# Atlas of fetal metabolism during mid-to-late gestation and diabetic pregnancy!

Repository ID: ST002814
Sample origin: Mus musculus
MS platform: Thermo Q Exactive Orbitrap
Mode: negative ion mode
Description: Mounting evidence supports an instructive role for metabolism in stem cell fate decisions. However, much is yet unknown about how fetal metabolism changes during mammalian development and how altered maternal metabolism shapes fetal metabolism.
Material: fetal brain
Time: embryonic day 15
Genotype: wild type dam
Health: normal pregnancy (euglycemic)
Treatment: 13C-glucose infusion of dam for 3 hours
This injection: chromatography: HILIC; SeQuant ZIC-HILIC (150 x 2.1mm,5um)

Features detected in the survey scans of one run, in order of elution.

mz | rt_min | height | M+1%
244.0963 | 8.00 | 1.3e5 | -
343.0894 | 8.00 | 1.2e5 | -
96.9934 | 8.00 | 8.2e4 | -
267.0716 | 8.00 | 5.3e4 | -
343.1257 | 8.00 | 4.3e4 | -
389.0947 | 8.00 | 3.7e4 | -
213.0153 | 8.00 | 3.7e4 | -
130.0651 | 8.00 | 2.9e4 | -
118.0493 | 8.06 | 1.4e5 | -
132.0116 | 8.06 | 1.2e5 | -
357.1531 | 8.06 | 9.6e4 | -
71.0121 | 8.06 | 9.3e4 | -
132.0686 | 8.06 | 7.0e4 | -
382.0986 | 8.06 | 5.8e4 | -
217.0816 | 8.06 | 4.9e4 | -
116.9579 | 8.06 | 3.9e4 | -
379.0870 | 8.06 | 3.7e4 | -
315.0946 | 8.11 | 2.2e5 | 26
196.0209 | 8.11 | 1.4e5 | -
182.8978 | 8.11 | 9.8e4 | -
532.1522 | 8.11 | 9.5e4 | -
397.1279 | 8.11 | 8.0e4 | -
243.0972 | 8.11 | 5.8e4 | -
115.0214 | 8.11 | 5.8e4 | -
142.0493 | 8.11 | 4.1e4 | -
482.1189 | 8.11 | 4.0e4 | -
343.0742 | 8.11 | 3.3e4 | -
117.0088 | 8.11 | 2.6e4 | -
131.0333 | 8.16 | 8.6e4 | -
329.0589 | 8.16 | 8.2e4 | -
283.0969 | 8.16 | 7.4e4 | -
236.0762 | 8.16 | 7.4e4 | -
154.0107 | 8.16 | 6.8e4 | -
304.0773 | 8.16 | 5.9e4 | -
374.0841 | 8.16 | 3.6e4 | -
287.0486 | 8.16 | 3.4e4 | -
326.1089 | 8.16 | 3.0e4 | -
116.0449 | 8.16 | 2.7e4 | -
208.0451 | 8.16 | 2.6e4 | -
94.9891 | 8.16 | 2.4e4 | -
174.0670 | 8.21 | 2.0e5 | -
273.0371 | 8.21 | 1.9e5 | -
354.0709 | 8.21 | 1.2e5 | -
162.0391 | 8.21 | 1.1e5 | -
260.0223 | 8.21 | 5.0e4 | -
620.1346 | 8.21 | 4.7e4 | -
662.1453 | 8.21 | 4.6e4 | -
368.0348 | 8.21 | 4.6e4 | -
268.0849 | 8.21 | 4.4e4 | -
318.0580 | 8.21 | 4.4e4 | -
162.0215 | 8.21 | 4.1e4 | -
159.0281 | 8.21 | 4.0e4 | -
94.9914 | 8.21 | 3.4e4 | -
392.0949 | 8.21 | 2.6e4 | -
357.0810 | 8.21 | 2.4e4 | -
269.0882 | 8.21 | 2.2e4 | -
274.1034 | 8.27 | 1.0e5 | -
306.0499 | 8.27 | 8.8e4 | -
307.0529 | 8.27 | 8.8e4 | -
558.0614 | 8.27 | 7.1e4 | -
190.9889 | 8.27 | 6.6e4 | -
191.0881 | 8.27 | 4.2e4 | -
326.0244 | 8.27 | 3.4e4 | -
206.0114 | 8.27 | 2.8e4 | -
308.0974 | 8.27 | 2.6e4 | -
303.0578 | 8.27 | 2.3e4 | -
144.0286 | 8.27 | 2.2e4 | -
346.0292 | 8.32 | 1.8e5 | -
192.9867 | 8.32 | 1.1e5 | -
193.0221 | 8.32 | 9.5e4 | -
182.9545 | 8.32 | 9.0e4 | -
409.0412 | 8.32 | 8.2e4 | -
248.9826 | 8.32 | 7.7e4 | -
478.0879 | 8.32 | 7.5e4 | -
171.0284 | 8.32 | 7.4e4 | -
341.1074 | 8.32 | 7.0e4 | -
549.0980 | 8.32 | 5.7e4 | -
80.9635 | 8.32 | 5.2e4 | -
194.0111 | 8.32 | 4.7e4 | -
149.0325 | 8.32 | 3.4e4 | -
129.0333 | 8.32 | 3.1e4 | -
209.0618 | 8.32 | 2.6e4 | -
218.0294 | 8.32 | 2.6e4 | -
159.0648 | 8.32 | 2.2e4 | -
93.0330 | 8.32 | 2.2e4 | -
150.9928 | 8.37 | 2.3e5 | -
130.0211 | 8.37 | 1.5e5 | 13
229.0818 | 8.37 | 1.2e5 | -
427.0513 | 8.37 | 9.0e4 | -
203.0658 | 8.37 | 9.0e4 | -
182.8955 | 8.37 | 7.5e4 | -
495.0398 | 8.37 | 7.5e4 | -
224.0221 | 8.37 | 7.5e4 | -
390.9799 | 8.37 | 5.1e4 | -
191.0094 | 8.37 | 4.9e4 | -
190.9483 | 8.37 | 4.5e4 | -
425.0363 | 8.37 | 4.0e4 | -
337.0400 | 8.37 | 3.7e4 | -
355.0504 | 8.37 | 3.6e4 | -
372.9692 | 8.37 | 3.4e4 | -
130.9970 | 8.37 | 3.3e4 | -
129.0016 | 8.37 | 3.1e4 | -
317.1093 | 8.37 | 3.0e4 | -
391.0308 | 8.37 | 2.7e4 | -
225.0255 | 8.37 | 2.3e4 | -
364.9834 | 8.37 | 2.3e4 | -
128.9789 | 8.37 | 2.3e4 | -
144.0650 | 8.37 | 2.0e4 | -
237.0902 | 8.37 | 1.8e4 | -
258.0373 | 8.42 | 2.3e5 | -
182.9372 | 8.42 | 1.1e5 | -
313.0027 | 8.42 | 7.3e4 | -
393.0929 | 8.42 | 6.6e4 | -
302.9951 | 8.42 | 5.4e4 | -
385.0503 | 8.42 | 5.1e4 | -
534.0624 | 8.42 | 4.6e4 | -
210.0171 | 8.42 | 4.6e4 | -
191.0495 | 8.42 | 4.1e4 | -
517.1099 | 8.42 | 3.9e4 | -
144.0048 | 8.42 | 3.4e4 | -
294.9921 | 8.42 | 3.3e4 | -
382.9938 | 8.42 | 2.4e4 | -
129.0567 | 8.42 | 2.1e4 | -
112.0105 | 8.42 | 2.0e4 | -
365.0511 | 8.42 | 1.8e4 | -
316.0329 | 8.48 | 2.3e5 | -
637.0555 | 8.48 | 2.1e5 | -
232.0091 | 8.48 | 2.0e5 | -
379.0269 | 8.48 | 1.7e5 | -
171.0396 | 8.48 | 1.6e5 | -
817.1074 | 8.48 | 1.4e5 | -
130.0606 | 8.48 | 1.2e5 | -
120.9792 | 8.48 | 1.1e5 | -
628.0539 | 8.48 | 1.1e5 | -
515.0530 | 8.48 | 9.6e4 | -
362.0303 | 8.48 | 9.2e4 | -
189.0502 | 8.48 | 9.0e4 | -
533.0638 | 8.48 | 7.3e4 | -
211.0242 | 8.48 | 6.4e4 | -
166.0129 | 8.48 | 6.0e4 | -
319.0419 | 8.48 | 5.7e4 | -
129.0370 | 8.48 | 5.5e4 | -
305.5423 | 8.48 | 5.5e4 | -
426.1223 | 8.48 | 4.0e4 | -
279.0346 | 8.48 | 3.8e4 | -
253.0125 | 8.48 | 3.7e4 | -
616.1468 | 8.48 | 3.4e4 | -
111.0183 | 8.48 | 3.3e4 | -
598.0336 | 8.48 | 3.0e4 | -
789.1366 | 8.48 | 2.7e4 | -
253.0489 | 8.53 | 2.1e5 | -
168.9893 | 8.53 | 1.6e5 | -
361.0164 | 8.53 | 1.6e5 | 19
99.0071 | 8.53 | 1.3e5 | -
183.0278 | 8.53 | 9.4e4 | -
448.0027 | 8.53 | 8.3e4 | -
430.0339 | 8.53 | 6.9e4 | -
212.5059 | 8.53 | 6.5e4 | -
400.0538 | 8.53 | 5.6e4 | -
606.1224 | 8.53 | 5.6e4 | -
447.9888 | 8.53 | 5.0e4 | -
503.9973 | 8.53 | 4.7e4 | -
117.0514 | 8.53 | 4.7e4 | -
171.9992 | 8.53 | 4.7e4 | -
172.9566 | 8.53 | 4.7e4 | -
74.0313 | 8.53 | 4.5e4 | -
184.9320 | 8.53 | 4.4e4 | -
117.0312 | 8.53 | 4.2e4 | -
131.0244 | 8.53 | 4.1e4 | -
426.0439 | 8.53 | 3.8e4 | -
605.9089 | 8.53 | 3.8e4 | -
778.0776 | 8.53 | 3.8e4 | -
185.0260 | 8.53 | 3.2e4 | -
191.9959 | 8.53 | 2.7e4 | -
143.0697 | 8.53 | 2.7e4 | -
94.9687 | 8.53 | 2.6e4 | -
274.0405 | 8.53 | 2.6e4 | -
224.0816 | 8.53 | 2.0e4 | -
95.0036 | 8.53 | 1.9e4 | -
213.0769 | 8.53 | 1.9e4 | -
243.0263 | 8.58 | 2.2e5 | -
465.9996 | 8.58 | 2.2e5 | 20
73.0279 | 8.58 | 1.4e5 | -
182.9360 | 8.58 | 1.2e5 | -
150.0384 | 8.58 | 1.1e5 | -
182.9544 | 8.58 | 9.7e4 | -
290.9664 | 8.58 | 9.6e4 | -
147.0086 | 8.58 | 7.6e4 | -
202.0707 | 8.58 | 6.1e4 | -
312.0242 | 8.58 | 5.5e4 | -
464.0456 | 8.58 | 5.1e4 | -
286.0322 | 8.58 | 5.0e4 | -
151.0416 | 8.58 | 4.1e4 | -
404.0585 | 8.58 | 4.0e4 | -
514.0472 | 8.58 | 3.8e4 | -
339.0555 | 8.58 | 3.3e4 | -
100.0105 | 8.58 | 3.3e4 | -
192.0123 | 8.58 | 2.9e4 | -
275.0437 | 8.58 | 2.4e4 | -
247.0641 | 8.58 | 2.4e4 | -
158.9234 | 8.58 | 2.3e4 | -
106.5056 | 8.58 | 1.9e4 | -
178.9018 | 8.58 | 1.9e4 | -
193.0266 | 8.63 | 2.2e5 | -
398.1287 | 8.63 | 1.5e5 | -
567.0384 | 8.63 | 1.4e5 | -
140.0032 | 8.63 | 1.4e5 | -
492.0646 | 8.63 | 1.2e5 | -
708.0578 | 8.63 | 9.7e4 | 23
140.0322 | 8.63 | 8.3e4 | -
139.9864 | 8.63 | 7.2e4 | -
849.0766 | 8.63 | 7.2e4 | -
774.1018 | 8.63 | 4.6e4 | -
633.0838 | 8.63 | 4.5e4 | -
146.9807 | 8.63 | 3.9e4 | -
78.9497 | 8.63 | 3.7e4 | -
116.9842 | 8.63 | 3.3e4 | -
330.0696 | 8.63 | 3.0e4 | -
331.0357 | 8.63 | 2.7e4 | -
135.0229 | 8.63 | 2.2e4 | -
134.9595 | 8.63 | 1.8e4 | -
223.0446 | 8.63 | 1.8e4 | -
128.0700 | 8.63 | 1.6e4 | -
141.0073 | 8.68 | 1.6e5 | -
219.9767 | 8.68 | 1.6e5 | -
233.0767 | 8.68 | 1.3e5 | -
182.8973 | 8.68 | 9.3e4 | -
147.0474 | 8.68 | 8.8e4 | -
323.0763 | 8.68 | 8.5e4 | -
180.0030 | 8.68 | 6.6e4 | -
260.0878 | 8.68 | 6.6e4 | -
276.0825 | 8.68 | 5.2e4 | -
332.0377 | 8.68 | 3.3e4 | -
280.9044 | 8.68 | 3.3e4 | -
282.0267 | 8.68 | 3.2e4 | -
467.0889 | 8.68 | 3.1e4 | -
308.0612 | 8.68 | 3.1e4 | -
254.0521 | 8.68 | 2.5e4 | -
248.0675 | 8.68 | 2.4e4 | -
177.9662 | 8.68 | 2.1e4 | -
269.0896 | 8.68 | 2.1e4 | -
136.9898 | 8.68 | 2.0e4 | -
158.1253 | 8.68 | 2.0e4 | -
492.1165 | 8.68 | 2.0e4 | -
94.9544 | 8.68 | 1.9e4 | -
249.1484 | 8.68 | 1.9e4 | -
158.0806 | 8.68 | 1.5e4 | -
444.0301 | 8.74 | 2.2e5 | -
845.1042 | 8.74 | 2.2e5 | -
340.9960 | 8.74 | 1.4e5 | -
167.9957 | 8.74 | 1.3e5 | -
986.1229 | 8.74 | 1.1e5 | -
182.9909 | 8.74 | 1.1e5 | -
351.0982 | 8.74 | 1.1e5 | -
585.0498 | 8.74 | 1.1e5 | -
140.0210 | 8.74 | 8.8e4 | -
140.0015 | 8.74 | 8.1e4 | -
223.9928 | 8.74 | 7.3e4 | -
867.0859 | 8.74 | 6.4e4 | -
726.0674 | 8.74 | 5.9e4 | -
447.0935 | 8.74 | 5.5e4 | -
195.9679 | 8.74 | 5.4e4 | -
295.0801 | 8.74 | 5.2e4 | -
201.0504 | 8.74 | 5.0e4 | -
78.9651 | 8.74 | 4.5e4 | -
179.9902 | 8.74 | 3.8e4 | -
539.1472 | 8.74 | 3.8e4 | -
172.0236 | 8.74 | 3.6e4 | -
464.0038 | 8.74 | 3.6e4 | -
464.0946 | 8.74 | 3.2e4 | -
317.1452 | 8.74 | 3.2e4 | -
350.0480 | 8.74 | 2.7e4 | -
186.1123 | 8.74 | 2.5e4 | -
91.0385 | 8.74 | 2.4e4 | -
86.0232 | 8.74 | 2.1e4 | -
118.9970 | 8.74 | 2.1e4 | -
148.0227 | 8.79 | 2.1e5 | -
140.0556 | 8.79 | 1.8e5 | -
219.0609 | 8.79 | 1.7e5 | -
217.9877 | 8.79 | 1.5e5 | -
103.0295 | 8.79 | 1.1e5 | -
407.1055 | 8.79 | 1.1e5 | -
190.0343 | 8.79 | 1.1e5 | -
303.0934 | 8.79 | 9.1e4 | -
149.0261 | 8.79 | 6.8e4 | -
362.0778 | 8.79 | 6.8e4 | -
183.0305 | 8.79 | 5.0e4 | -
161.0074 | 8.79 | 4.0e4 | -
264.0350 | 8.79 | 3.7e4 | -
160.0234 | 8.79 | 3.7e4 | -
140.0700 | 8.79 | 3.3e4 | -
448.1110 | 8.79 | 2.6e4 | -
140.0268 | 8.84 | 2.1e5 | -
347.0384 | 8.84 | 2.1e5 | 17
661.0434 | 8.84 | 1.4e5 | -
246.0720 | 8.84 | 1.0e5 | -
274.1398 | 8.84 | 7.3e4 | -
240.0172 | 8.84 | 6.0e4 | -
231.0262 | 8.84 | 3.3e4 | -
138.0181 | 8.84 | 3.0e4 | -
379.0063 | 8.90 | 2.1e5 | -
364.0638 | 8.90 | 1.3e5 | -
400.9879 | 8.90 | 1.3e5 | -
297.9542 | 8.90 | 1.1e5 | -
210.0324 | 8.90 | 5.0e4 | -
135.0334 | 8.90 | 2.6e4 | -
93.0161 | 8.90 | 2.5e4 | -
259.9696 | 8.95 | 1.6e5 | -
203.0659 | 8.95 | 1.4e5 | -
103.0021 | 8.95 | 1.2e5 | -
291.0112 | 8.95 | 1.1e5 | -
163.0233 | 8.95 | 1.1e5 | -
574.9593 | 8.95 | 9.8e4 | -
217.0452 | 8.95 | 9.6e4 | -
287.9939 | 8.95 | 9.5e4 | -
319.0354 | 8.95 | 9.4e4 | -
476.9825 | 8.95 | 8.8e4 | -
503.1596 | 8.95 | 8.0e4 | -
498.9649 | 8.95 | 6.5e4 | -
342.0557 | 8.95 | 6.3e4 | -
420.0197 | 8.95 | 6.2e4 | -
253.9964 | 8.95 | 5.4e4 | -
377.9202 | 8.95 | 5.3e4 | -
336.0683 | 8.95 | 5.2e4 | -
210.0066 | 8.95 | 4.6e4 | -
198.0159 | 8.95 | 3.3e4 | -
357.9459 | 9.00 | 2.1e5 | -
179.0303 | 9.00 | 2.1e5 | -
397.0776 | 9.00 | 2.0e5 | -
194.9164 | 9.00 | 1.8e5 | -
179.0828 | 9.00 | 1.7e5 | -
122.9053 | 9.00 | 1.5e5 | -
523.9962 | 9.00 | 1.4e5 | -
326.9872 | 9.00 | 1.3e5 | -
96.9646 | 9.00 | 1.3e5 | -
433.9407 | 9.00 | 1.3e5 | -
252.9231 | 9.00 | 1.2e5 | -
531.9169 | 9.00 | 8.7e4 | -
134.0097 | 9.00 | 8.6e4 | -
431.0349 | 9.00 | 8.5e4 | -
280.0122 | 9.00 | 7.5e4 | -
318.8591 | 9.00 | 6.6e4 | -
96.9814 | 9.00 | 6.2e4 | -
694.9174 | 9.00 | 6.0e4 | -
135.0090 | 9.00 | 6.0e4 | -
311.1675 | 9.00 | 5.7e4 | -
400.0399 | 9.00 | 5.5e4 | -
379.0673 | 9.00 | 5.4e4 | -
182.9956 | 9.00 | 5.4e4 | -
440.0322 | 9.00 | 5.1e4 | -
396.0809 | 9.00 | 5.1e4 | -
298.8597 | 9.00 | 3.3e4 | -
399.0699 | 9.00 | 2.9e4 | -
355.0088 | 9.05 | 2.0e5 | -
366.1072 | 9.05 | 1.9e5 | -
98.9723 | 9.05 | 1.6e5 | -
133.9747 | 9.05 | 1.5e5 | -
398.9537 | 9.05 | 1.4e5 | -
255.9116 | 9.05 | 1.4e5 | -
135.9434 | 9.05 | 1.2e5 | -
455.9228 | 9.05 | 1.1e5 | -
178.9387 | 9.05 | 1.1e5 | -
105.0177 | 9.05 | 1.1e5 | -
179.0217 | 9.05 | 1.0e5 | -
134.9777 | 9.05 | 9.4e4 | -
336.8694 | 9.05 | 9.2e4 | -
125.0228 | 9.05 | 8.5e4 | -
179.0862 | 9.05 | 8.3e4 | -
318.9876 | 9.05 | 8.0e4 | -
261.0370 | 9.05 | 7.8e4 | -
179.1206 | 9.05 | 7.5e4 | -
609.0623 | 9.05 | 7.4e4 | -
225.0602 | 9.05 | 6.7e4 | -
179.0423 | 9.05 | 5.7e4 | -
335.0998 | 9.05 | 5.5e4 | -
139.0054 | 9.05 | 5.4e4 | -
553.8988 | 9.05 | 5.3e4 | -
320.9795 | 9.05 | 4.8e4 | -
159.0283 | 9.05 | 3.9e4 | -
375.0084 | 9.05 | 3.9e4 | -
379.9278 | 9.05 | 3.5e4 | -
221.9831 | 9.05 | 2.7e4 | -
454.9744 | 9.10 | 2.2e5 | -
158.9237 | 9.10 | 2.2e5 | -
238.9759 | 9.10 | 2.2e5 | -
272.9229 | 9.10 | 1.7e5 | -
194.9132 | 9.10 | 1.6e5 | -
294.9264 | 9.10 | 1.6e5 | -
201.0366 | 9.10 | 1.6e5 | -
132.9916 | 9.10 | 1.6e5 | -
308.0562 | 9.10 | 1.4e5 | -
263.0364 | 9.10 | 1.4e5 | -
133.0018 | 9.10 | 1.4e5 | -
195.0159 | 9.10 | 1.4e5 | -
96.9570 | 9.10 | 1.3e5 | -
133.0323 | 9.10 | 1.2e5 | -
362.9948 | 9.10 | 1.2e5 | -
264.0353 | 9.10 | 1.2e5 | -
133.0195 | 9.10 | 1.1e5 | -
414.8439 | 9.10 | 1.1e5 | -
